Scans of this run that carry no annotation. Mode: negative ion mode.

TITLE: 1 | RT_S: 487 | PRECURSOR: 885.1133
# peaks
272.0962,1
408.0073,2
408.0300,1
426.0233,2
482.9683,1
505.9760,1
538.0438,1
750.0436,1
798.0917,2
867.1042,1
882.3141,1
883.2911,1
885.1002,100

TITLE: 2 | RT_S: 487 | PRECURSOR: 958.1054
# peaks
402.9793,8
426.0088,8
458.0689,8
538.0504,8
629.0513,15
629.0759,8
798.0599,8
859.9527,15
860.1010,15
860.1176,8
885.1212,99
886.0620,8
886.1122,8
958.1015,100

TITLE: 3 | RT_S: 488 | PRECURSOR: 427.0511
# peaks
78.9597,100
128.0366,70
134.0472,35
135.0545,33
146.0486,17
153.0678,17
158.9203,35
238.0840,17
272.0893,24
272.9569,17
274.0979,19
304.0633,17
329.0460,24
409.0128,25

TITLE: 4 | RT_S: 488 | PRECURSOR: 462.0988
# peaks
78.9597,100
96.9655,12
96.9738,18
128.0366,6
143.0450,12
150.0389,18
158.9292,31
185.0555,12
344.0371,18
344.0475,12
442.0000,12
444.0851,12
444.9353,12
444.9590,18

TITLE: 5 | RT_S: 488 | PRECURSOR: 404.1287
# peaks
78.9597,89
96.9697,7
111.0230,33
112.0246,25
128.0334,25
146.0435,13
158.9274,100
159.9263,4
160.9336,4
272.9546,17
273.9583,24
306.0168,6
324.0312,4
385.9927,14

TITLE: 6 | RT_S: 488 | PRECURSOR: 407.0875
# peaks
78.9584,50
96.9655,20
111.0215,20
112.0201,20
120.0116,13
128.0350,27
128.0430,13
146.0452,13
158.9257,100
160.9283,13
232.9776,13
272.9546,27
274.9593,13
385.9817,27

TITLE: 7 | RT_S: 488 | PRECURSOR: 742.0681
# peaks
128.0334,3
197.0550,3
306.0832,9
383.1188,5
401.1200,12
408.0018,11
433.0856,8
435.1173,18
482.0858,6
505.9793,4
602.0010,5
611.1475,19
620.0130,100
621.0175,4

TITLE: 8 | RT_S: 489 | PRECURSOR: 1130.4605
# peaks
272.9615,1
407.9819,1
408.0132,1
433.0914,1
435.1173,2
482.1074,1
611.1301,1
617.1787,1
619.9990,2
621.0000,1
742.0610,1
1126.8928,1
1126.9353,1
1130.4663,100

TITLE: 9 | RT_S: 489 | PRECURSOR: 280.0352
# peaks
78.9609,48
96.6724,2
96.9697,100
261.9116,2

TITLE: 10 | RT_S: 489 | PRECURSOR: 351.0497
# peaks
78.9572,42
85.0291,100
96.9683,28
111.0097,28
120.0101,28
120.0162,14
128.0382,42
129.0163,28
129.0387,14
131.0448,14
134.0244,14
143.0467,28
158.9186,28
176.9312,28

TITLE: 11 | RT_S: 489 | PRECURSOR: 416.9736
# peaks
78.9584,96
87.0558,7
96.0090,3
96.9683,46
111.0230,3
113.0307,7
128.0287,3
131.0464,7
158.9221,17
168.0298,3
172.9393,7
176.9331,100
300.8523,7
319.0325,7

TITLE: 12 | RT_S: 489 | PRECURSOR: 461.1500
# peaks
78.9597,36
96.9697,14
128.0382,89
158.9274,22
176.9312,14
185.0575,100
198.0939,14
203.0689,14
239.0672,14
296.0943,22
314.0874,22
332.1066,22
443.1292,22
461.1448,36

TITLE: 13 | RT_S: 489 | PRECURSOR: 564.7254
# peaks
78.9597,8
96.9697,3
211.0021,2
241.0091,7
272.9499,1
280.0175,2
320.9780,3
323.0279,100
384.9748,9
402.9908,3
564.7316,1

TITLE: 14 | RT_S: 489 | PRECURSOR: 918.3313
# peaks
196.0680,1
271.1121,2
323.0102,1
323.0254,2
408.0018,2
505.9857,1
565.0455,1
601.9941,2
602.0183,1
620.0025,16
620.0620,1
621.0035,1
843.2888,3
918.3314,100

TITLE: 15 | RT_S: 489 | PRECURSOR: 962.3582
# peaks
194.9481,20
619.9990,20
681.0215,20
826.2664,40
918.3058,100
918.3782,40
919.3195,40
944.3340,20

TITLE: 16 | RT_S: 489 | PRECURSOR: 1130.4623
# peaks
825.0510,1
918.3143,1
918.3484,1
962.2775,1
962.3255,1
962.3647,2
963.3283,1
963.3850,1
969.4305,1
1032.1260,1
1126.8976,1
1130.4617,100

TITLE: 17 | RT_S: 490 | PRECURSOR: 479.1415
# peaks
86.0219,9
127.0829,9
128.0350,97
134.0309,19
158.9292,19
171.0743,19
215.0793,19
221.0571,63
245.0659,28
263.0658,37
314.0675,19
332.0810,19
350.0945,100
479.1440,46

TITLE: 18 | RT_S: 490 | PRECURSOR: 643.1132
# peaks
254.0780,12
272.0893,100
272.9453,12
304.0560,24
304.0707,18
306.0758,12
338.0456,68
402.9852,12
408.0018,35
408.0132,30
426.0090,12
484.9624,12
505.9857,12
620.0200,39

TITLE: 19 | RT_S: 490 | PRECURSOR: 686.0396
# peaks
158.9221,3
272.0940,3
305.0245,3
338.0585,2
362.0067,15
384.9858,12
401.7309,2
402.9936,100
403.9900,4
441.9616,2
482.9655,24
606.0554,3
606.0726,3
686.0323,74

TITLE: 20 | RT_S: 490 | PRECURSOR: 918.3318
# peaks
111.0245,3
271.1006,1
361.9933,3
384.9803,3
402.9823,12
403.9787,1
482.9315,1
482.9747,3
619.9780,1
620.0095,1
685.9992,3
686.0250,8
843.2806,3
918.3271,100

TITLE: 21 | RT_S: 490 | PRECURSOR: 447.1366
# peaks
78.9510,20
96.9711,80
128.0319,100
143.0451,40
179.0459,40
184.0802,40
185.0576,40
197.0551,40
283.0614,40
294.0645,40
326.0327,40
350.0894,40
427.0220,40
429.1181,40

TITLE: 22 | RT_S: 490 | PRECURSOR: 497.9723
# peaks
78.9610,24
96.9683,24
128.0383,100
129.0356,24
143.0484,24
150.0407,24
176.9407,47
186.0356,35
197.0531,35
198.9116,35
203.0490,35
216.9318,47
245.0661,35
282.0292,35

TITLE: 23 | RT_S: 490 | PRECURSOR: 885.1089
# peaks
158.9204,2
362.0016,5
384.9777,6
402.9995,15
407.9907,2
408.0163,2
426.0150,3
482.9534,5
538.0444,4
606.0591,18
607.0765,2
686.0327,11
687.0415,2
885.1137,100

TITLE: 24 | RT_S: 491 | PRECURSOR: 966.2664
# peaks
96.9642,1
179.0534,1
305.0174,1
606.0730,2
665.2223,1
686.0364,2
707.2308,1
749.2288,2
767.2200,2
767.2473,3
885.1179,6
948.2420,1
963.2591,1
966.2618,100

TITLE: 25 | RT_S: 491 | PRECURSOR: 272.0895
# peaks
78.9622,100
86.0284,6
96.9725,90
128.0383,6
171.0120,6

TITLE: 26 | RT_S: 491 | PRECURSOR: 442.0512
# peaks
74.0069,13
78.9610,50
96.9711,13
134.0505,13
150.0441,28
158.9258,100
211.0002,9
272.9524,18
328.0402,9
339.0773,13
344.0451,18
408.0021,13
424.0018,13
424.0220,13

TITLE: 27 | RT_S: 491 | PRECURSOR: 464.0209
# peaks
74.0057,50
78.9498,25
78.9585,100
96.9697,100
150.0407,50
158.9258,50
166.9679,50
213.0523,75
245.0199,50
272.9594,50
293.0197,50
311.0247,50
343.0112,50
345.0128,50

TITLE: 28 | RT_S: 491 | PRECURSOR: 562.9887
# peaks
78.9597,11
96.9697,11
111.0171,11
111.0245,7
158.9240,11
176.9332,11
194.9698,15
272.9570,11
290.9692,7
305.0100,15
323.0180,11
323.0356,7
384.9832,26
402.9939,100

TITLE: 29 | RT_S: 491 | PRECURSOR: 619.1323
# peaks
262.0619,8
272.0872,8
272.9524,26
290.9692,21
296.0510,12
314.0577,24
346.0340,12
407.9992,100
484.9750,12
490.0786,16
505.9796,12
601.1157,21
602.0014,12
619.1250,20

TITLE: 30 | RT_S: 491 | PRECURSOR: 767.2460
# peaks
89.0242,6
161.0461,12
179.0515,12
272.9570,12
323.0963,18
408.0106,18
485.1421,12
545.1502,12
619.1180,12
665.2006,24
707.2346,100
749.2019,24
749.2250,30
767.2512,12

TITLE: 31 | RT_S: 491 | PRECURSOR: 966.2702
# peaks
179.0459,1
323.1114,1
605.1843,1
665.2296,2
707.2047,2
707.2458,1
749.2250,1
749.2480,1
767.2473,4
865.2401,1
948.2333,1
948.2593,2
963.2067,1
966.2574,100

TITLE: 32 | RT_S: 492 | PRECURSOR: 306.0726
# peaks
42.0003,33
74.0238,100
78.9610,100
86.0271,33
96.9710,67
99.0605,67
110.0274,33
122.9900,67
123.0555,33
128.0382,100
141.0672,33
143.0433,100
143.0568,100
160.0063,33

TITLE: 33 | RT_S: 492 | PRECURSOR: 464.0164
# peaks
74.0214,15
78.9597,45
96.9697,100
128.0335,15
143.0484,45
151.9849,30
166.9733,30
169.0642,30
213.0481,30
311.0245,30
342.9902,45
345.0074,45
345.0230,45
464.0189,45

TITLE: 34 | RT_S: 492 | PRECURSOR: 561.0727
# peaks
78.9597,16
96.9697,82
128.0367,10
146.0486,5
156.9321,5
158.9292,5
176.9312,100
194.9423,48
207.0792,5
257.0341,5
257.0746,10
280.0339,21
304.0486,10
523.1622,10

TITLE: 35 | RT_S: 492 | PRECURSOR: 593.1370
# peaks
78.9597,35
96.9697,35
128.0398,35
176.9425,35
254.0713,35
254.0914,35
272.0824,100
280.0363,35
286.0430,35
288.0594,35
304.0584,69
306.0709,95
338.0430,52
593.1392,69

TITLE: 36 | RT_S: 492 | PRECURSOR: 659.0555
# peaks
128.0319,3
143.0450,3
176.9350,8
194.9442,16
254.0757,5
272.0894,28
288.0618,14
288.0761,4
304.0511,12
306.0734,100
307.0771,3
338.0456,8
378.0067,3
611.1441,37

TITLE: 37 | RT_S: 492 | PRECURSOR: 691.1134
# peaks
96.9697,10
176.9331,10
194.9423,48
194.9521,38
254.0825,19
272.0847,19
304.0511,19
304.0732,19
306.0709,100
338.0352,19
593.1118,29
593.1392,38
611.1302,57
673.2007,19

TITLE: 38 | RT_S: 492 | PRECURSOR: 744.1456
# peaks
78.9585,4
96.9710,11
176.9425,18
194.9462,100
280.0339,23
281.0460,4
306.0758,4
359.9911,4
378.0121,18
463.0598,4
463.0810,4
611.1545,7
622.0055,11
622.0230,7

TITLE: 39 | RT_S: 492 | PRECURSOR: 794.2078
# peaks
194.9423,11
280.0292,11
306.0734,11
377.9930,4
378.0121,7
482.0642,4
593.1152,7
593.1358,4
611.0886,7
611.1337,100
612.1310,7
612.1450,11
646.1601,4
794.2068,4

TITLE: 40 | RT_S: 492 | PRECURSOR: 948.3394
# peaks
179.0496,2
306.0685,4
443.1322,2
565.0289,2
583.0394,2
583.0835,2
611.1198,4
641.9914,4
748.1212,2
766.1226,6
826.2543,4
826.2786,4
930.3143,4
948.3455,100

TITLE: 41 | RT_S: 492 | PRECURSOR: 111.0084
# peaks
78.9585,100

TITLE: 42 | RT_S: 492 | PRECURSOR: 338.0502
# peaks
41.9985,33
74.0250,33
78.9597,100
86.0219,67
87.0545,67
96.9669,100
99.0549,100
101.0690,33
102.0475,33
128.0335,100
143.0450,100
145.0536,33
153.0660,33
179.0383,33

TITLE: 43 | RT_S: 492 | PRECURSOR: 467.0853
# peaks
74.0117,33
78.9572,33
86.0219,16
120.0178,16
127.0512,16
127.0781,16
128.0367,100
143.0400,16
151.9815,16
153.0678,16
162.0157,16
169.0551,16
171.0817,49
254.0825,33

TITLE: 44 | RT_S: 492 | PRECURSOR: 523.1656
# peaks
96.9627,100
96.9697,50
128.0335,100
143.0500,50
146.0435,50
146.0520,75
158.9257,100
239.0629,100
257.0746,50
272.0871,50
304.0707,100
340.8389,75
425.0873,75
523.1590,100

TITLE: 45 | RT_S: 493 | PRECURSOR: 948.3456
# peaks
96.9697,3
254.0713,3
286.0454,3
304.0511,3
433.1090,5
554.1168,5
565.0456,5
583.0632,5
633.1216,8
748.0981,5
766.1303,5
930.3400,5
945.3318,5
948.3368,100

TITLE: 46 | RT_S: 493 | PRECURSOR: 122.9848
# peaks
78.9597,100

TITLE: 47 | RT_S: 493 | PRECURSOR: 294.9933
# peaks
43.0006,7
67.0192,9
78.9585,16
85.0278,7
95.9609,11
96.9683,5
111.0097,100
112.0128,5
120.9803,7
123.9909,5
129.0180,5
138.9888,7
154.9966,9
199.0027,7

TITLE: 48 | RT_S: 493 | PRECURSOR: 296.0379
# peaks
78.9597,56
85.0382,10
96.9697,36
97.0389,10
111.0082,100
112.0098,14
120.0148,24
121.9715,24
136.0115,10
139.9812,39
143.0451,14
154.0185,10
155.0053,10
175.0170,19

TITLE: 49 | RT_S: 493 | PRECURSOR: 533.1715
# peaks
78.9572,8
96.9725,16
128.0367,100
143.0467,8
146.0436,24
239.0673,16
257.0657,31
275.0899,16
350.1078,24
386.1116,24
386.1448,16
404.1201,31
497.1526,16
515.1552,24

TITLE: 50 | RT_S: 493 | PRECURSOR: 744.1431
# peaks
78.9597,7
96.9711,12
128.0319,2
176.9369,24
194.9443,100
280.0340,28
359.9939,5
378.0095,9
463.1023,5
533.1470,5
533.1827,5
622.0232,5
646.1425,9
646.1710,5

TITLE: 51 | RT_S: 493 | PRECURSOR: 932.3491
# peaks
96.9669,1
176.9369,1
179.0534,1
194.9443,3
280.0246,1
285.1171,1
378.0095,1
386.1255,1
565.0458,1
826.2303,1
826.2546,2
914.3080,3
914.3547,3
932.3428,100

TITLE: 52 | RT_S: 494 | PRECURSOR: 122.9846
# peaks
78.9610,100
122.9869,7

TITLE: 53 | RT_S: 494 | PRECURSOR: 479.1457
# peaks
60.9931,20
78.9635,80
86.0245,20
95.9622,60
96.9683,40
123.9909,40
124.0035,20
128.0399,100
158.9275,40
167.0351,40
171.0726,20
197.0610,20
332.0965,40
350.0999,60

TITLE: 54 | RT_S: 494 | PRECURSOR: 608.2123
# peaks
59.0166,11
78.9622,6
96.9669,8
122.9822,6
168.0427,100
176.9369,6
194.9482,8
242.0770,31
280.0364,8
361.9988,8
385.9764,8
386.9819,8
404.9934,11
425.0787,8

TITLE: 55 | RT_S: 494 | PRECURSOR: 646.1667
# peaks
78.9560,5
96.9725,97
122.9822,2
168.0427,12
182.0365,2
242.0770,9
262.0232,2
279.1624,2
280.0340,100
306.0784,5
403.9930,2
445.0749,2
608.0844,7
646.1603,5

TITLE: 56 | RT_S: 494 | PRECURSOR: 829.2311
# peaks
78.9560,3
96.9697,24
190.9529,5
280.0317,100
281.0390,5
283.2671,3
445.0867,5
463.0933,8
628.1500,10
628.1782,3
644.1474,3
645.9889,3
646.1746,29
829.2300,8

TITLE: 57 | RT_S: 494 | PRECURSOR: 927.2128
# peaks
96.9697,36
176.9313,22
176.9425,22
194.9482,65
280.0458,55
360.0019,22
377.9931,22
378.0095,22
646.1567,84
726.1403,29
744.1412,100
829.2138,83
829.2664,29
927.2100,36

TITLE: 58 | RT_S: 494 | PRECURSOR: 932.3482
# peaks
194.9521,4
280.0293,3
378.0068,1
463.1053,1
520.8092,1
561.0648,1
586.1959,1
749.1018,1
826.2102,1
826.2788,4
826.3031,1
914.3038,5
914.3335,3
932.3343,100

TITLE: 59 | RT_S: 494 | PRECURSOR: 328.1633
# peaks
78.9572,13
96.9669,9
96.9752,4
100.9871,4
110.0229,4
111.0022,4
111.0111,13
118.9503,17
145.0975,100
172.0368,4
266.0460,4

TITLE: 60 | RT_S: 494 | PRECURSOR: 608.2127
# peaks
59.0122,11
122.9900,6
145.0975,8
168.0426,100
242.0813,52
272.0916,6
304.0486,6
304.0633,11
384.9802,8
385.9816,6
386.9789,6
425.0756,11
426.0205,8
502.1620,6

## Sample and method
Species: Homo sapiens
MS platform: ABI Sciex 6600 TripleTOF
Preparation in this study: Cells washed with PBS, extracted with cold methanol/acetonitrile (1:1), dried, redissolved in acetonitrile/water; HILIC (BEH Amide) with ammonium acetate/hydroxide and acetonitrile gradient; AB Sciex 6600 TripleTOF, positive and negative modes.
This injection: strain: PLC/PRF/5 (PLC) hepatocellular carcinoma cell line; material: Cultured cells; genotype: wild type; chromatography: HILIC; ACQUITY UPLC BEH Amide (100 x 2.1mm,1.7um)
Project: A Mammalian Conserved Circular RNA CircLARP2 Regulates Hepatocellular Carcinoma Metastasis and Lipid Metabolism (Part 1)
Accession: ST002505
